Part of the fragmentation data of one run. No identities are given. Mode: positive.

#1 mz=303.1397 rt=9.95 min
96.0729 12
98.0910 100
103.0554 61
108.0705 18
109.0730 14
117.0561 15
120.0548 63
121.0737 14
130.0735 30
133.0657 19
257.1136 24
262.1053 17
265.0966 13
266.1166 35
272.1019 13
275.1166 37
284.1463 23
285.1186 40
286.1147 17
287.1069 19
288.1386 20
301.1380 26

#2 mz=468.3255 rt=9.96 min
98.0917 62
99.0865 3
172.0742 3
271.1549 3
282.1091 4
303.1056 4
305.1153 4
314.1480 4
319.0686 3
329.0818 3
331.1750 3
333.0761 3
352.1298 3
366.2106 5
375.0926 3
434.2127 3
437.2794 100
438.2847 25
439.2776 10
450.1554 4
466.1580 7
466.2822 5

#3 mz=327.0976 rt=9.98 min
100.1085 13
104.0575 6
106.0614 3
120.0429 14
121.0540 4
130.0317 10
132.0441 23
133.0526 10
148.0358 3
263.0872 16
264.0961 5
282.1072 3
291.0775 42
292.0774 7
303.6772 9
308.1105 3
309.0932 20
310.1116 5
311.1509 3
312.6763 4
325.1443 10
327.0984 100

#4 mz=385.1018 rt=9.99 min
100.1082 3
120.0409 5
275.1459 3
279.0889 4
287.1053 3
295.0832 3
297.1030 4
300.0451 3
303.0783 3
315.1141 8
322.0966 4
337.1035 3
339.0908 3
340.1328 3
343.1158 3
350.1062 7
367.0866 20
368.1101 7
369.1178 3
383.1122 4
383.2058 7
385.0998 100

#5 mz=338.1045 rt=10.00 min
113.0143 6
120.0378 6
249.0814 4
272.1418 5
274.0699 6
277.0894 8
278.0953 24
279.1151 7
291.0620 16
292.0798 8
301.1028 4
302.0993 4
304.0931 6
305.0791 9
306.0839 45
307.0834 9
318.1151 7
319.1164 5
320.1232 7
321.1142 100
322.1076 23
336.1494 12

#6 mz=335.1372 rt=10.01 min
103.0543 4
107.0432 4
120.0414 23
128.0492 3
130.0680 11
131.0631 4
138.0531 4
143.0702 12
155.0651 5
170.0922 4
264.0678 3
272.0614 3
273.1433 4
278.1095 7
300.1259 4
301.0844 4
316.0912 5
317.1061 23
318.1250 7
319.1159 5
333.1191 9
335.1328 100

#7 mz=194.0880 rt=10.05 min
92.0449 2
93.0517 3
94.0596 30
95.0627 2
101.0191 6
102.0427 3
103.0509 38
104.0485 7
106.0626 26
107.0661 3
117.0555 2
118.0615 7
119.0690 3
120.0682 8
130.0638 100
131.0661 12
148.0764 61
149.0796 7

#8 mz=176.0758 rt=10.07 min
91.0828 6
92.0471 29
93.0479 27
95.0053 10
103.0571 76
103.8795 13
104.0483 81
105.0716 14
105.8471 6
106.0620 23
106.1471 10
117.0443 20
118.0075 4
118.0689 35
120.0627 36
128.9881 5
130.0603 100
131.0674 7
134.0417 24
140.0449 14
148.0614 27

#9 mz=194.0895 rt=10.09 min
91.0477 2
92.0435 3
93.0531 7
94.0594 36
95.0634 3
101.0181 7
102.0403 7
103.0509 56
104.0509 8
105.0494 2
106.0630 30
107.0652 4
117.0548 4
118.0608 10
119.0716 6
120.0707 10
128.0486 2
130.0634 100
131.0642 10
148.0758 51
149.0787 6

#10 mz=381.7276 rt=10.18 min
100.1079 100
101.1111 11
104.0487 10
118.0616 10
120.0453 28
247.1225 25
256.1237 28
261.1034 16
265.1322 15
275.1184 19
276.1245 16
280.1679 12
314.1835 27
314.6844 9
319.1692 17
319.6666 10
320.1706 9
328.1769 32
328.6763 27
337.1779 49
337.6883 32
380.1617 15

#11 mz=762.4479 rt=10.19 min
100.1050 4
280.1341 7
325.0772 4
442.1692 2
492.2193 4
510.2365 30
511.2369 10
512.2388 3
528.2511 45
529.2489 17
530.2454 5
541.2800 3
546.2567 15
547.2593 9
655.3406 7
656.3495 3
673.3815 4
674.3597 3
686.3835 2
704.3964 13
705.4009 6
762.4432 100

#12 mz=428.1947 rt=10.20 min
98.0892 7
122.0719 8
132.0422 7
264.1065 2
267.1790 4
277.1065 3
279.1424 15
280.1333 3
291.1480 20
292.1503 3
294.1571 3
319.0999 4
320.1131 3
337.1198 3
347.0656 4
384.1993 6
409.1392 3
410.1875 10
411.1843 5
412.1258 2
426.2790 12
428.1919 100

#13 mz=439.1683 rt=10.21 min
100.0996 4
130.0626 4
257.1138 4
275.1059 4
300.1448 4
325.1068 4
330.0721 4
345.1288 5
360.1101 4
375.1764 6
378.1546 100
379.1502 18
391.1609 35
391.3065 4
392.1486 7
404.1158 4
408.2201 5
419.1569 3
420.0459 5
421.1864 3
423.1608 4
437.1740 9

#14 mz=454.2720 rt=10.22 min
333.1668 3
347.1698 2
351.1663 6
365.1805 3
366.1906 2
405.2132 24
406.2192 5
417.1641 2
423.2290 90
424.2327 23
425.2354 4
436.2504 6
454.2701 100

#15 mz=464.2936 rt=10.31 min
280.1029 6
300.1180 5
301.1230 5
312.0810 7
317.0952 6
327.0904 5
328.0815 5
329.1181 5
377.1537 5
378.1566 11
379.1592 6
382.1066 5
393.2448 8
402.1691 6
424.0473 25
425.0528 6
426.1070 14
428.1570 7
445.1670 29
446.1909 8
462.1737 17
464.2919 100

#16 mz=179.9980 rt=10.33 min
91.0587 11
92.0570 15
94.9812 13
95.0541 69
104.0378 13
105.0376 15
107.0600 14
109.0783 100
110.0807 30
115.0418 12
117.0233 11
118.0265 12
119.0464 14
120.0681 13
121.9973 19
123.0490 13
124.0060 14
135.0208 10
136.0325 24
138.0844 22
139.0988 17
153.1199 13

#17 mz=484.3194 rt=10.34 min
98.0896 5
108.0754 2
272.0835 2
286.0023 20
287.9978 2
346.1421 2
347.1147 2
348.1574 2
361.1961 2
363.2055 6
381.2141 4
382.2278 2
431.2188 2
435.2652 17
436.2683 4
453.2708 25
454.2682 6
455.2883 4
467.1197 2
469.1487 2
482.2793 17
484.3135 100

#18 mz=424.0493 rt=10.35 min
266.0027 8
277.0971 8
279.1090 8
283.9809 10
286.0870 7
288.1285 10
298.9951 64
299.9905 12
301.0026 7
301.1038 10
323.1290 7
337.1311 7
344.0964 7
348.0507 25
363.0921 8
376.1844 7
377.0704 7
382.0267 15
390.1454 8
407.1202 7
422.1741 22
424.0498 100

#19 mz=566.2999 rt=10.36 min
91.0494 6
136.0699 8
257.0579 6
286.0138 9
289.0919 7
293.1224 6
332.1451 11
335.1033 36
336.1066 9
342.0410 6
345.1393 6
351.1252 7
362.2041 21
363.2126 19
368.1613 100
369.1660 19
369.2959 5
370.1613 8
401.1224 6
550.2592 6
564.2773 9
566.2940 28

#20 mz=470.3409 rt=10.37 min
98.0911 46
99.0942 3
254.1508 2
439.2951 71
440.2980 20
441.3028 2
468.3102 2
470.3370 100

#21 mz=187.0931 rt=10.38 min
89.0362 8
91.0468 34
92.0475 9
94.0328 5
102.0388 10
103.0538 18
104.0433 18
105.0289 14
106.0518 7
107.0538 14
115.0510 21
116.0498 14
117.0491 20
118.0443 24
119.0443 54
120.0435 100
130.1542 14
132.0695 7
133.0531 9
146.0544 7
159.0913 15
170.0676 11

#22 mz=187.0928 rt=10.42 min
89.0308 21
90.0324 12
91.0467 55
100.0121 11
103.0525 24
104.0463 29
105.0723 26
107.0416 23
115.0535 28
116.0479 17
117.0493 34
119.0434 80
120.0405 100
121.0414 17
130.0410 11
130.1511 14
131.0539 10
132.0605 11
133.0619 12
159.0912 14
171.0540 10
187.0903 73

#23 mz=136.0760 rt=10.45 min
91.0470 43
91.5875 2
92.0434 56
120.0403 100
120.2653 5
121.4681 5

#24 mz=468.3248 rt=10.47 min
98.0912 75
99.0950 5
347.2124 3
365.2176 2
437.2807 100
438.2831 27
439.2884 9
468.3215 95

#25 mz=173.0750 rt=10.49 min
91.0571 18
97.0827 19
98.0633 14
101.9554 10
102.0529 30
103.0480 23
104.0348 18
114.0366 19
117.0508 17
118.0650 52
118.1492 5
125.0354 17
126.0432 16
129.0477 16
130.0584 100
131.0609 58
132.0624 15
137.9396 3
145.0748 20
146.0620 18

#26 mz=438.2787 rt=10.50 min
338.1697 3
378.1547 2
407.2328 100
408.2364 22
409.2351 4
436.1604 3

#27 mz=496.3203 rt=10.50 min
104.0424 3
120.0456 3
256.1279 2
269.0986 2
274.0920 3
279.1081 3
292.0956 2
293.1246 12
294.1203 5
295.1227 2
296.1129 4
304.1895 2
305.1515 3
323.1480 2
419.2595 3
449.2258 3
452.2562 3
467.2622 2
468.2815 3
494.1385 4
494.2713 4
496.3171 100

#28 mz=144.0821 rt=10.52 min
89.0413 31
91.0450 32
105.0601 36
113.0351 44
116.0776 32
117.0580 100
120.0548 4

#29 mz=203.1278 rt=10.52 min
89.0328 3
90.0376 2
91.0481 16
102.0415 2
103.0510 6
115.0519 86
116.0554 21
117.0588 65
118.0616 11
126.0466 3
127.0515 7
128.0516 8
129.0489 4
142.0640 7
143.0729 35
144.0805 100
145.0834 11
155.0603 6

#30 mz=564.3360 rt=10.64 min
98.0911 5
399.3448 6
400.3447 2
560.3937 2
561.3976 100
562.4002 54
564.3363 14

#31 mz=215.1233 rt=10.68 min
91.0483 11
92.0516 11
94.0630 6
95.0563 13
103.0495 18
104.0527 8
105.0464 8
107.0483 100
108.0526 10
115.0522 32
117.0499 7
119.0495 7
120.0489 6
121.0724 77
122.0755 8
126.0393 5
127.0555 14
130.0548 7
136.0777 5
139.0952 9
145.0694 10
146.0862 6

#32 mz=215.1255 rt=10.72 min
91.0469 13
92.0441 10
95.0514 6
102.0427 7
103.0481 17
104.0462 11
105.0312 20
106.0546 16
107.0490 100
108.0563 14
111.0585 7
115.0517 55
116.0565 17
119.0472 6
120.0590 7
121.0720 77
122.0760 13
127.0490 11
128.0652 13
139.0875 9
142.0651 8
167.0789 7

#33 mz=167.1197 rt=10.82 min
93.0476 7
95.0560 27
95.9909 7
96.0718 8
97.0689 8
97.9913 11
99.1056 7
106.0670 8
107.0778 8
108.0735 8
109.0757 100
110.0761 29
111.0761 18
112.1077 7
116.0397 8
118.0370 6
119.1011 6
121.0578 7
122.0803 6
137.0675 7
138.0765 41
139.0801 11

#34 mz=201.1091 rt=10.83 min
89.0350 2
91.0446 4
95.0554 100
96.0542 5
103.0547 5
115.0511 13
116.0547 2
117.0601 3
123.0538 60
124.0565 2
129.0552 2

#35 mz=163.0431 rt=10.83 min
103.0621 9
105.0642 100
115.0487 30
117.0882 12
119.0357 9
120.0599 5

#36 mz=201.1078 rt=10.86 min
95.0546 100
96.0567 2
103.0502 7
115.0496 14
116.0580 3
117.0584 2
123.0525 49
124.0562 4

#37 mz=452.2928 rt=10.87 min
98.0909 51
99.0947 4
299.0868 2
330.0996 4
331.1081 7
332.1171 2
344.1175 3
346.1317 9
347.1245 3
356.1203 6
359.1057 10
374.1263 26
375.1172 6
390.1277 5
403.0956 3
418.1197 9
435.2625 80
436.1263 11
436.2651 19
437.1472 3
437.2662 4
452.2888 100

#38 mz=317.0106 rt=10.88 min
271.0033 100
272.0062 13
272.9988 15
298.9966 5
317.0116 4

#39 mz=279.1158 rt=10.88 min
94.0653 3
95.0062 6
95.9941 3
100.0207 5
103.0487 3
104.0410 5
109.0735 3
113.0254 2
115.0479 3
116.0560 4
117.0484 7
118.0472 2
120.0449 6
135.0495 2
158.1040 2
252.1213 2
253.1138 3
260.0862 3
261.1234 6
262.0808 3
263.0645 4
279.1122 100

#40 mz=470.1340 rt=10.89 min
263.0800 4
281.0893 9
315.0758 3
361.1912 2
388.0993 5
389.1068 2
392.1102 3
419.2365 11
420.2368 3
434.1255 3
437.2483 17
438.2569 7
452.1370 4
468.3118 100
470.1409 36

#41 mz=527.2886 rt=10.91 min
103.0497 4
120.0771 82
121.0801 7
130.0632 62
131.0686 4
136.0865 2
247.1419 3
279.1099 2
281.1482 95
282.1516 13
300.1705 100
301.1770 28
302.1896 5
331.1048 2
346.2112 45
347.2148 12
348.2136 3
373.0782 2
380.2138 10
510.1295 2
525.1650 6
527.2866 24

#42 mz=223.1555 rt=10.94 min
89.0503 45
91.0456 48
93.0458 59
94.0543 28
96.9924 28
97.0805 29
98.0888 92
105.0690 45
111.0515 35
112.0703 42
117.0472 36
118.0619 75
122.0982 30
125.1263 33
129.0533 28
134.0714 40
137.1232 31
138.0818 38
139.0782 33
144.0745 36
167.1516 100
195.1629 72

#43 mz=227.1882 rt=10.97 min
86.0902 11
96.0734 6
97.0636 7
98.0902 29
102.0730 4
104.0482 4
107.0535 3
108.0673 4
110.0622 4
111.0902 4
112.1043 7
113.0321 13
114.0891 100
115.0935 16
116.0514 3
116.1063 5
119.0520 4
126.0885 6
154.1546 32
155.1673 7
182.1579 8
199.1736 3

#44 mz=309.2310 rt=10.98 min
105.0620 33
115.0601 23
116.0543 39
117.0885 34
120.0388 29
124.9974 19
128.0545 24
129.0721 19
130.1117 21
260.0729 26
261.1599 22
265.1307 24
266.0898 25
273.0934 42
279.1617 22
280.1436 38
290.0870 48
291.0927 25
292.0980 100
292.2903 23
293.1149 75
307.1177 45

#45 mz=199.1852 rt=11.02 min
91.0499 15
93.0598 10
94.0619 5
95.0563 21
97.0358 63
98.0496 4
98.1055 4
100.1143 4
102.0334 5
103.0522 11
105.0660 100
106.0753 3
107.0612 6
109.0054 5
115.0497 9
121.0579 22
123.0537 9
126.0730 7
130.0680 4
134.0595 5
141.0763 4
143.9742 5

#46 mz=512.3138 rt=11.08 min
98.0900 55
99.0995 3
120.0451 2
256.0513 4
266.0995 3
274.1488 2
286.0742 2
303.0987 3
308.1188 2
317.1152 3
322.1273 3
363.1967 3
381.2096 4
388.1034 2
437.1302 2
478.0967 3
481.2684 93
482.2680 28
483.2715 6
495.1922 2
510.1786 5
512.3088 100

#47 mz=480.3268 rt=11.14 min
98.0894 94
132.0421 25
280.0740 43
296.0931 10
298.0964 72
299.1063 14
313.1066 20
315.2398 13
325.1078 14
393.2081 10
431.2266 19
432.2351 10
433.2475 17
437.2846 100
438.2710 32
449.2517 15
451.2616 94
452.2479 13
460.1253 11
461.1241 14
478.1461 34
478.2277 23

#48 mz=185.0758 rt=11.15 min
89.0319 4
98.9795 4
102.0455 10
103.0535 38
104.0558 12
112.1026 4
113.0340 100
114.0333 46
115.0493 34
116.0439 13
117.0521 5
126.0250 6
129.0485 6
130.0619 47
133.0535 4
139.0352 10
140.0479 81
141.0539 19
155.0618 4
156.0690 4
157.0696 4
185.0750 10

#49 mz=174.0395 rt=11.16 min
93.9744 12
102.0384 34
103.0483 100
103.9163 8
113.0359 14
115.0399 12
115.9918 5
116.0481 15
117.0558 15
121.0101 18
125.0928 15
128.0509 21
129.0539 29
130.0569 52
134.0118 12

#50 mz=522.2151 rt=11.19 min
260.0691 6
262.0721 8
277.0919 14
278.1142 9
294.1010 6
335.0966 6
337.1052 25
338.1070 9
355.1197 59
356.1053 13
367.1072 6
368.1505 75
369.1424 15
370.1638 6
380.1431 8
385.1253 8
386.1501 6
504.1906 34
504.4141 7
505.1938 11
520.2910 27
522.2082 100

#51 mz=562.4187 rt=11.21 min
98.0915 18
398.3459 7
399.3437 4
400.3558 26
401.3582 8
560.3939 100

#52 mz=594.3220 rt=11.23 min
98.0910 2
126.0919 2
416.2222 4
418.2062 2
429.1962 3
431.2312 59
432.2298 21
433.2432 3
449.2422 61
450.2470 18
451.2441 2
460.1235 2
480.2868 100
481.2863 40
482.2902 5
592.2397 2
594.3167 81

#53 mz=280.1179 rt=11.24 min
94.0335 4
103.0456 6
105.0675 5
107.0420 6
119.0552 5
120.0480 9
121.0487 92
122.0540 20
123.0644 18
139.0140 5
140.0190 4
148.0627 56
149.0622 8
151.0452 4
164.0308 4
196.0661 16
245.0924 4
262.1111 100
263.1272 13
264.1035 13
265.0948 4
278.0615 5

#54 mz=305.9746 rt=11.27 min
96.0724 9
100.1081 42
108.0176 16
116.0572 7
151.0458 11
257.9163 36
262.0926 7
272.9385 52
273.9461 16
274.9250 8
281.1751 6
286.1418 6
287.1710 6
287.9591 16
290.0718 8
290.2146 9
290.9519 100
291.0712 11
291.9467 17
292.9385 13
304.0972 8
305.9754 73

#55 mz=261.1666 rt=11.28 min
91.0477 11
93.0584 5
102.0422 6
103.0487 100
104.0532 13
105.0711 13
106.0246 3
107.0499 3
113.0444 5
114.0381 13
115.0488 11
116.0439 9
118.0665 6
119.0568 5
120.0752 98
121.0780 13
121.9995 3
141.1242 3
144.0735 5
210.8476 3
244.1417 3
259.1385 4

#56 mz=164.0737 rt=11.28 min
95.0107 18
103.0524 40
105.0689 100
107.9919 14

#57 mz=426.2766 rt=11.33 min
96.0873 53
120.0577 44
132.0542 40
261.1741 60
273.0939 72
274.0731 39
289.0944 41
291.0871 58
298.0953 40
299.1992 57
327.1906 46
347.1030 59
389.0219 41
389.1153 47
397.1192 57
398.2598 58
399.2746 40
408.1698 64
410.1402 46
410.3127 41
411.1325 100
424.1517 65

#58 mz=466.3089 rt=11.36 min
98.0913 51
99.0937 3
435.2646 100
436.2665 25
437.2654 5
466.3075 100

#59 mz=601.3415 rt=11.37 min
120.0445 6
122.0659 3
275.0645 4
313.1009 3
338.1106 3
343.0939 4
360.1209 4
365.1546 4
374.1295 5
413.1378 4
419.2700 4
420.2704 4
427.1384 5
446.2667 4
464.2912 19
465.2878 4
466.1317 4
482.2908 9
585.2305 4
599.1798 6
599.3294 4
601.3375 100

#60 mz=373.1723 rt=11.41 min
91.0454 4
100.1057 17
103.0496 10
105.0617 4
110.0866 3
115.0465 3
117.0457 4
120.0421 3
130.0640 100
131.0680 9
144.0753 4
276.1498 3
280.1639 3
289.1513 3
293.1219 3
300.1229 3
309.1117 4
327.1524 4
329.1367 3
353.1644 4
355.1385 8
356.1117 4

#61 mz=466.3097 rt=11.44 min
98.0921 100
99.0942 8
148.1112 3
150.1266 4
363.2062 2
435.2661 73
436.2675 29
437.2704 5
466.3077 71

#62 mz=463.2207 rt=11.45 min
98.0914 92
150.1273 2
375.1911 2
435.2650 100
436.2657 2
446.1899 2

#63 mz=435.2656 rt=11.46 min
98.0907 20
110.0581 2
130.0555 2
265.1053 2
268.0944 2
274.0653 2
280.1241 2
297.0808 3
300.1228 2
350.0018 2
355.1056 2
388.1544 2
390.1493 3
398.0739 3
400.2396 2
416.1255 3
417.1536 5
419.1278 4
420.0469 7
433.1469 5
433.3511 4
435.2652 100

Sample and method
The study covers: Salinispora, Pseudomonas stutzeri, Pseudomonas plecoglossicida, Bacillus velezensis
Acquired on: micrOTOF-Q II
Preparation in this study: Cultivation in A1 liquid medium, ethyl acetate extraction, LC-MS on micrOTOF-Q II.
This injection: extract: ethyl acetate; material: culture extract; medium: A1 liquid medium
Title: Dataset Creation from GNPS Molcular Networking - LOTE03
